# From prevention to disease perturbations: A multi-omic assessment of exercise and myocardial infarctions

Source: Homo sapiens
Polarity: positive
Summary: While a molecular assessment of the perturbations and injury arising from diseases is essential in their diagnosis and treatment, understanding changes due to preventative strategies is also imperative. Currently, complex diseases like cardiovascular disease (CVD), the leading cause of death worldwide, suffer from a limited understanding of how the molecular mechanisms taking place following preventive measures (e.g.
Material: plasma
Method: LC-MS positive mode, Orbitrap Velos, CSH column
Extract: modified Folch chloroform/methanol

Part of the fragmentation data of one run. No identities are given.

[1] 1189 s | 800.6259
peak_mz   Rel. Int.
183.9907  100
185.0059  24
186.1089  11
462.4090  3
464.4447  9
465.3778  1
490.3874  4
492.3746  7
502.2437  5
528.4542  1
538.4156  3
585.5483  2
589.8926  2
617.4848  2
676.5728  6
740.8411  3
741.5220  20
742.4919  16
757.5120  2
770.7955  5
771.6036  3
782.6859  4

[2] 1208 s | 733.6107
peak_mz   Rel. Int.
184.0193  100
185.0155  17
186.0128  3
714.6372  14
715.5826  5

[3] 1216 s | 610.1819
peak_mz   Rel. Int.
147.0659  7
149.0450  13
167.0556  1
207.0325  1
221.0846  35
225.0432  2
239.0952  7
266.9994  17
281.0515  24
285.0099  17
299.0621  11
326.9662  4
339.0391  1
341.0182  1
344.9772  3
355.0704  100
356.0707  5
400.9852  17
415.0372  10
418.9958  3
489.0562  2

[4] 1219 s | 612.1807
peak_mz   Rel. Int.
147.0655  10
149.0448  18
221.0843  40
222.0847  11
223.0807  16
239.0950  8
266.9989  15
268.9959  10
281.0512  19
282.0515  10
283.0482  18
285.0098  15
286.0104  7
287.0067  12
299.0615  7
301.0591  7
355.0701  62
356.0705  38
357.0676  100
401.9846  6
402.9826  20
417.0345  14

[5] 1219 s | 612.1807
peak_mz   Rel. Int.
221.1110  4
222.1314  1
223.0851  3
267.0492  1
269.0510  2
281.1091  4
282.0208  2
283.0251  4
355.1223  58
356.1075  40
357.0695  100
371.1112  3
372.0585  2
373.0962  5
417.0409  1
491.1483  1
579.2027  10
595.0732  5

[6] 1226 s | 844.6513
peak_mz   Rel. Int.
184.0104  36
504.5549  4
506.4761  3
526.3170  10
527.4465  9
559.8768  6
588.4241  4
659.5208  8
661.7622  3
702.0965  35
703.6505  5
706.7838  3
747.3359  4
759.6238  5
785.0955  16
785.7274  39
786.6586  100
814.5058  35
826.6740  9
832.5616  7
833.6898  3
834.6426  5

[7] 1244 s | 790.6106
peak_mz   Rel. Int.
124.9998  4
127.0040  1
184.0733  100
185.0768  45
186.0776  39
187.0811  9
188.0828  1

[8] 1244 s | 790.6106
peak_mz   Rel. Int.
184.0529  100
185.0168  47
185.9981  43
187.0242  13
188.0217  2
526.3450  1

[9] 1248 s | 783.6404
peak_mz   Rel. Int.
184.0333  100
185.0737  5
600.6236  5
659.6343  1
723.6818  5
724.5714  31
765.6037  17

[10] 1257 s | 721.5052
peak_mz   Rel. Int.
96.8919   1
124.9992  3
132.0055  1
135.8803  1
146.9815  2
184.0732  100
185.0766  28
186.0773  17
187.0809  2
196.9017  1
255.2574  1
280.3003  2
281.3027  1
291.2314  1
309.7383  1
335.6525  1
431.1685  1
495.2615  2
516.4432  1
607.3802  2
646.3006  1

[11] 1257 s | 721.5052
peak_mz   Rel. Int.
184.0327  100
185.0404  23
186.0502  17
187.0580  1
283.3165  1
479.3344  6
480.3581  6
481.7136  2
575.5301  3
596.6184  3
597.6357  11
663.5770  2

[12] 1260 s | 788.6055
peak_mz   Rel. Int.
184.0556  100
185.0405  24
186.0698  7
504.2333  2
506.4677  1
664.5304  1
729.6781  1
745.6625  2

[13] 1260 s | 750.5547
peak_mz   Rel. Int.
120.9662  1
124.9997  3
146.9817  11
164.0081  1
184.0733  100
185.0769  20
186.0776  7
361.2734  2
387.2893  2
390.2755  2
603.5351  2
604.5393  2
625.5149  3
626.5205  3
707.4949  1

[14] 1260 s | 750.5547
peak_mz   Rel. Int.
184.0545  95
185.0468  17
185.9963  3
359.3365  3
361.2601  8
364.3779  7
387.3783  4
390.2625  32
392.2423  7
603.6141  5
604.5382  3
608.6000  3
609.6253  5
625.5592  100
626.5412  58
627.5910  2
651.6640  2
705.6012  1
706.5377  8
707.5299  14
731.7643  1
732.6285  8

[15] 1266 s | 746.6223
peak_mz   Rel. Int.
184.1353  75
185.0363  6
603.9838  19
604.6505  100
605.4697  49
727.6519  7
728.6634  4

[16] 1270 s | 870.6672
peak_mz   Rel. Int.
107.0622  1
124.9992  5
129.0742  2
165.9083  2
166.1005  2
184.0732  100
186.2342  2
204.1490  1
238.1246  2
245.2668  2
247.9379  2
402.1135  1
425.8377  2
486.2234  2
690.8789  2
732.8480  2
783.5772  2
791.7966  2
850.6104  2

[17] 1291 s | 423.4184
peak_mz   Rel. Int.
95.1332   1
97.1128   2
109.1163  1
111.1309  2
123.1147  1
125.1102  2
139.1422  1
153.1410  1
163.1652  1
167.1612  1
177.1844  1
195.2045  2
223.2074  1
237.2445  1
251.2494  1
265.2485  1
331.3911  4
333.3666  3
349.3904  13
351.3791  4
369.3597  100
370.0063  2

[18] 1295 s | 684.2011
peak_mz   Rel. Int.
147.0657  11
149.0449  20
207.0325  12
221.0845  42
223.0638  6
225.0431  18
239.0952  8
266.2844  7
266.9991  11
281.0513  18
285.0097  11
295.1033  3
299.0618  7
324.9858  3
341.0179  100
355.0703  58
359.0286  45
400.9849  16
415.0380  3
418.9949  3
429.0886  32
475.0034  6

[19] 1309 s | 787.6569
peak_mz   Rel. Int.
184.0728  100
185.0345  25
186.1449  10
728.5780  1
769.6319  20

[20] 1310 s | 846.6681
peak_mz   Rel. Int.
184.0661  12
504.3588  2
506.4456  1
526.3747  1
663.7326  3
785.7536  2
786.5630  8
787.6185  16
788.6747  100
808.8446  1
810.7195  1
811.7068  1
816.4875  5
827.7806  1
828.8076  2
829.6530  1

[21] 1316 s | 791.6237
peak_mz   Rel. Int.
124.9997  4
184.0733  100
185.0768  32
186.0775  23
187.0811  3

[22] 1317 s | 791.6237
peak_mz   Rel. Int.
184.0541  100
185.0661  34
186.0464  20
187.0712  3
503.9005  2
525.3858  1
526.3807  2
527.4321  1
576.6622  2
667.4424  1
732.7251  1
760.5506  1
761.9772  10
762.6777  2
781.8696  2
782.8151  2

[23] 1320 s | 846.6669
peak_mz   Rel. Int.
184.0614  4
425.9786  1
531.4445  4
549.5637  1
575.5104  2
576.5458  1
641.6444  2
662.7045  1
663.8323  1
692.4377  1
703.9927  2
705.6195  3
786.7843  5
787.5790  46
788.7214  100
794.6145  1
803.5110  1
807.6520  3
816.3561  11
828.9135  5
837.1441  4
838.0480  3

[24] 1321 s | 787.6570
peak_mz   Rel. Int.
184.0501  100
185.0351  28
186.0506  11
769.6533  27

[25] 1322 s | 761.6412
peak_mz   Rel. Int.
184.0185  100
185.0032  16
186.1020  1
742.6404  16
743.6596  2

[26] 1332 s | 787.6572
peak_mz   Rel. Int.
183.9946  100
185.0135  24
186.0146  8
768.6323  1
769.6340  20

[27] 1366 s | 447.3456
peak_mz   Rel. Int.
85.1037   37
86.0891   9
99.0904   27
100.0807  9
141.1291  97
142.1077  47
149.0738  8
150.0644  3
167.0667  1
168.0746  1
289.0958  73
290.1353  100
307.1532  20
308.1858  30
392.2751  1
418.6575  3
429.5176  3
430.3588  4
431.2986  2
432.2272  1

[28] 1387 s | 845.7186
peak_mz   Rel. Int.
184.1459  13
460.4206  2
530.2775  4
531.3329  3
606.4951  2
607.4624  9
630.7610  4
635.4926  3
662.6232  8
733.4194  3
786.6066  6
787.9151  5
789.3364  100
790.4225  13
806.9984  4
809.7410  6
816.1192  12
816.7993  3
827.6565  26
828.7366  3
836.5777  26
837.2832  9

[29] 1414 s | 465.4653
peak_mz   Rel. Int.
111.1418  1
125.1177  1
135.1421  1
149.1688  1
153.1805  1
163.2141  1
177.2181  1
191.2100  1
195.2016  1
209.2003  1
223.2296  1
237.2838  1
251.2115  1
265.2928  1
293.3192  1
307.3207  1
373.4359  4
375.4051  3
391.4347  16
393.4184  3
411.4444  100
412.0809  2

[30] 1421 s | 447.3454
peak_mz   Rel. Int.
85.1167   32
99.1018   26
100.1063  7
141.1111  84
142.1144  46
149.0312  7
150.0437  3
168.0425  1
195.0759  1
287.2886  1
289.2041  65
290.1473  100
307.1304  21
308.1703  30
429.4786  3
430.3406  5
431.2106  2
432.0810  2
438.4558  1
440.0138  2

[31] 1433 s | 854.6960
peak_mz   Rel. Int.
184.0597  100
185.0971  4
592.5412  3
670.6985  1
671.7913  2
794.6085  28
795.6087  25
824.5657  2
825.3092  1
836.8942  2
837.6149  2

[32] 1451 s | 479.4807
peak_mz   Rel. Int.
111.1126  1
125.0893  1
149.1408  1
163.2131  1
167.1581  1
177.1589  1
181.2008  1
195.1882  1
209.1960  1
223.1798  2
237.2277  1
251.2947  1
265.2561  1
279.2688  1
293.2884  1
321.3986  1
387.3824  5
389.4323  3
405.4129  18
407.3894  4
425.4238  100
426.0277  3

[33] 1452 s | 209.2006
peak_mz   Rel. Int.
100.1217  7
135.1723  1
139.0930  21
149.0304  100
166.9937  60
168.0390  2
181.1730  1
182.1989  28
191.0351  94

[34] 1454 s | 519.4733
peak_mz   Rel. Int.
175.1629  1
267.2658  1
281.2595  1
319.3074  1
327.3378  1
351.4336  1
379.6938  1
387.3067  1
393.3184  1
431.3634  1
433.7721  1
447.3617  2
459.2484  4
461.3788  1
465.5077  1
476.7779  1
483.5712  2
500.5372  5
501.5535  20
502.5349  2
510.9864  1
519.4778  100

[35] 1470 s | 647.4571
peak_mz   Rel. Int.
147.1172  1
189.1641  1
291.1149  1
347.1777  5
348.1811  1
385.2301  2
403.2406  1
441.2925  14
442.2956  3
591.3971  3
592.4004  1
647.4593  100

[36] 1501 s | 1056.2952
peak_mz   Rel. Int.
266.9742  16
281.0408  41
282.1172  10
283.1476  17
299.0254  15
341.1093  10
341.9504  7
355.0034  100
356.1361  44
357.0910  40
429.1208  32
430.1822  19
431.0639  22
503.1101  27
504.1752  19
505.1784  30
803.7080  9
984.5637  7
995.9036  11
998.7761  12
1038.0499 31
1038.9603 21

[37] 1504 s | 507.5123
peak_mz   Rel. Int.
139.1085  1
149.1748  1
163.1535  1
167.1764  1
177.1641  1
195.1685  1
209.1799  1
223.2186  1
237.2234  1
251.2512  1
265.2457  1
279.2585  1
293.2619  1
307.3683  1
321.3921  1
349.3936  1
363.3420  1
415.4436  4
417.4818  3
433.4407  20
435.4500  3
453.4707  100

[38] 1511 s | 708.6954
peak_mz   Rel. Int.
411.3792  12
423.3120  3
435.2982  4
463.3563  3
520.3107  3
536.7033  6
580.3911  4
581.4059  5
582.4099  5
607.3163  3
623.4940  3
632.5732  69
648.6329  4
650.5745  100
651.5343  5
654.3942  3
663.3549  37
672.4993  6
673.5336  10
689.7438  12
690.5345  27
691.5162  31

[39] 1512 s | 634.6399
peak_mz   Rel. Int.
252.2531  1
253.2660  1
264.3062  51
265.2621  46
266.2524  11
282.2541  7
283.2362  7
284.2175  2
368.3795  4
369.3733  5
370.3112  1
603.6091  14
604.6298  8
615.6016  100
616.5760  63
617.5199  2

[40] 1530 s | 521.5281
peak_mz   Rel. Int.
135.1382  1
149.0510  1
153.1537  1
181.1053  1
195.1142  1
209.1615  1
237.1721  1
251.1844  1
265.2175  2
279.2338  1
293.2293  1
307.2863  1
321.3408  1
335.3495  1
349.4053  2
429.4104  5
431.4003  3
447.4244  22
449.4257  3
467.4357  100
502.4856  5
503.4668  5

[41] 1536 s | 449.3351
peak_mz   Rel. Int.
85.1071   49
99.1295   34
100.1171  18
141.0882  95
142.1132  87
149.1469  7
289.2177  25
290.1628  77
291.0965  100
307.2713  7
308.2365  32
309.1801  41
369.4146  7
389.2278  13
390.2142  7
391.1790  15
393.1594  14
407.1710  10
413.1607  10
430.4543  10
431.4299  33
432.2999  10

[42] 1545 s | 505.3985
peak_mz   Rel. Int.
245.1834  22
253.0187  35
263.2652  100
268.9595  8
281.2782  61
283.0844  9
338.8922  6
377.1311  7
389.3293  8
392.9375  11
417.2145  10
419.9039  8
445.2519  13
446.1215  7
447.0841  16
449.2950  6
469.6638  6
486.7620  13
487.4213  53
488.3358  24
496.4182  18
497.1204  67

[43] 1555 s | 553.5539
peak_mz   Rel. Int.
313.1923  5
463.5083  1
479.5722  1
481.5432  24
493.3553  1
495.1700  3
497.3807  1
535.5712  100
536.2630  5

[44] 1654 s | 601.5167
peak_mz   Rel. Int.
135.1344  15
147.1426  7
149.1466  15
161.1711  8
163.1508  15
175.1903  11
177.1947  10
189.1643  7
245.2409  28
247.2541  17
263.2474  63
265.2606  68
301.2697  9
319.2585  100
321.2709  17
335.2471  8
337.2914  19
339.3010  44
509.4487  21
527.4702  60
545.4792  67
583.4852  15

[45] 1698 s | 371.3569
peak_mz   Rel. Int.
175.2282  27
190.2418  31
203.2351  29
204.2396  35
215.2123  29
216.2374  43
220.2512  23
229.2360  22
230.2313  34
233.2714  21
234.2448  39
243.2628  50
244.2445  100
248.2773  25
257.2756  26
258.2409  62
259.2757  32
260.2705  70
274.2628  53
286.2712  21
288.2938  63
314.3095  28

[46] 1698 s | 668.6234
peak_mz   Rel. Int.
217.1356  1
218.1984  2
257.2215  2
274.3315  1
283.3513  2
298.3362  1
299.2809  2
351.2915  2
369.3941  40
370.3706  100
371.3379  63
472.7096  1
603.8374  1
608.7681  2
610.7119  1
633.6091  1
637.9562  1
650.7615  10
651.6465  10
659.8656  1

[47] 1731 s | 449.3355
peak_mz   Rel. Int.
99.0751   19
141.1173  85
142.1392  59
143.1553  16
149.0884  14
289.0415  48
290.1791  83
291.1901  85
293.1473  7
307.2635  8
308.2440  31
309.2713  22
347.1084  6
375.2151  6
389.9077  7
391.1064  13
391.9980  6
393.1602  8
413.3197  7
431.4614  36
432.4686  6
449.3406  100

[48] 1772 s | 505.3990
peak_mz   Rel. Int.
223.1623  12
299.3252  13
301.1888  11
387.1671  32
388.0235  21
389.0096  23
420.0885  16
421.0305  16
423.1549  28
431.1218  15
445.2032  28
446.0889  36
447.1262  77
447.9867  12
461.3327  11
469.3531  24
473.3983  15
486.7592  16
487.4229  76
488.3469  47
496.2632  14
496.9409  100

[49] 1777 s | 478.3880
peak_mz   Rel. Int.
123.1152  5
133.9839  6
167.9937  100
190.0162  6
259.8251  7
287.6980  5
325.1445  6
329.2481  6
351.3573  5
358.0420  7
460.2350  13

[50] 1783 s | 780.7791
peak_mz   Rel. Int.
311.2505  32
325.3036  15
339.3011  61
353.3145  18
367.3298  64
381.3224  10
395.3702  56
409.4771  9
423.4426  74
437.4202  11
451.4284  100
465.4310  24
479.4686  81
493.4930  19
507.4924  53
521.5540  6
535.6483  4
720.4013  3
721.4973  10
745.6454  5
762.6741  7
763.5338  13

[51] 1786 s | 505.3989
peak_mz   Rel. Int.
174.2236  6
253.1084  11
319.1853  7
371.1547  5
387.0201  6
389.0056  9
392.9583  12
408.2527  6
411.3839  8
419.8765  15
420.9601  7
445.2314  22
447.0535  49
448.0470  9
461.1573  6
463.1415  9
469.2202  10
470.2664  6
476.8922  10
487.3187  100
488.4093  27
497.0375  93

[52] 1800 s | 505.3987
peak_mz   Rel. Int.
211.0244  11
253.0683  12
301.0692  8
321.1759  9
329.2598  9
387.1294  17
387.8978  9
389.2697  10
389.9803  11
393.0060  9
421.0490  15
423.1622  13
442.9687  10
445.3051  44
446.2048  9
447.0080  37
447.7559  10
469.4128  13
487.3582  58
488.3470  63
496.8365  100
497.4567  8

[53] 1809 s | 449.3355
peak_mz   Rel. Int.
149.0997  6
288.7118  4
290.1942  54
291.2095  79
292.9832  5
301.2132  5
308.2027  21
309.1698  28
337.3937  6
364.1173  5
365.0130  6
367.2204  9
381.0251  6
389.1455  10
390.9007  13
393.1617  6
413.2119  6
431.3987  27
432.2693  10
433.1776  8
440.9276  4
449.3405  100

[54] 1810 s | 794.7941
peak_mz   Rel. Int.
297.2888  9
325.2982  41
339.3872  15
353.3591  69
367.4079  14
381.3661  36
395.3968  12
409.4281  21
423.4549  25
437.5161  14
451.4644  57
465.5061  19
479.5123  100
493.5854  28
507.6094  70
521.5388  19
535.5583  20
549.5190  3
709.3289  3
734.5103  3
776.7256  7
777.6904  9

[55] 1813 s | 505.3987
peak_mz   Rel. Int.
227.0518  8
252.9423  12
329.3191  10
332.2903  7
355.3922  7
364.9265  5
371.2217  8
386.8058  7
388.9733  18
393.4292  7
419.9861  16
420.9753  11
422.9581  12
436.8229  9
439.1784  6
445.2753  25
447.2316  31
469.5426  13
487.3123  67
488.3303  18
496.8622  100
497.5611  15

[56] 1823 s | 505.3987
peak_mz   Rel. Int.
252.9646  10
283.0444  9
291.1161  9
329.4065  11
365.1639  11
375.2964  10
387.3542  12
409.6729  9
417.4140  9
418.4588  9
419.7769  10
421.0345  18
445.1185  45
446.2361  21
447.0845  49
447.8657  9
461.2862  8
462.3778  10
487.2537  97
488.2272  33
496.8149  100
497.4615  38

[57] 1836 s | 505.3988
peak_mz   Rel. Int.
252.9802  12
281.1436  6
329.3936  12
370.7537  6
387.1157  20
389.1238  8
399.0249  6
417.3091  10
419.9593  14
420.8982  21
423.1678  9
437.0730  15
445.1008  38
446.2542  13
447.1161  33
460.7372  16
463.2046  17
475.2424  7
486.7499  6
487.4168  37
488.3490  36
497.0081  100

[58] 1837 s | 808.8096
peak_mz   Rel. Int.
311.3080  8
325.3027  5
339.2556  46
353.2745  15
367.2930  59
381.4294  9
395.3424  46
409.4752  4
423.4379  74
437.3933  7
451.4047  78
465.4512  19
479.4718  100
493.4002  26
507.4839  74
521.5901  13
535.4583  20
748.4993  3
749.5652  9
750.5001  3
790.6820  8
791.6497  7

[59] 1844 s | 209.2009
peak_mz   Rel. Int.
139.1299  25
149.0030  100
152.1886  3
166.9624  56
173.1797  1
189.8091  2
191.0421  87
206.2251  1

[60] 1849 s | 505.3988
peak_mz   Rel. Int.
310.7949  7
331.1549  8
349.1158  7
387.1259  12
388.4033  8
392.8609  12
417.4445  9
420.9841  19
423.1475  10
429.3282  10
445.1602  21
446.0556  16
447.1784  43
447.9351  17
461.2042  11
461.9442  8
469.3397  17
470.2719  7
486.7399  11
487.5167  41
488.5230  17
496.9888  100

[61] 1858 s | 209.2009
peak_mz   Rel. Int.
100.0941  7
139.0866  23
149.0307  100
153.1344  3
166.2077  4
167.0175  53
189.7994  2
191.0326  79
209.2014  3

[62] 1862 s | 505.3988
peak_mz   Rel. Int.
253.0113  6
269.1184  6
387.1243  8
389.1216  7
389.9356  7
393.0442  9
417.3415  9
420.0858  6
420.9508  6
423.0252  7
431.3149  10
445.3061  26
446.4834  7
447.1041  33
448.0050  9
461.7043  7
469.2162  17
476.5007  4
486.7873  8
487.3989  33
488.1460  24
497.0108  100

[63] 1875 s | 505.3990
peak_mz   Rel. Int.
251.1766  9
252.9625  17
329.1884  11
331.2926  6
386.6666  9
389.0787  18
389.8847  10
393.2135  7
411.3483  7
419.9491  10
421.0518  15
423.2351  7
445.2272  29
446.0768  8
447.1683  35
448.1666  10
459.3851  11
463.4642  10
469.1891  12
487.3564  34
488.3832  19
497.0630  100
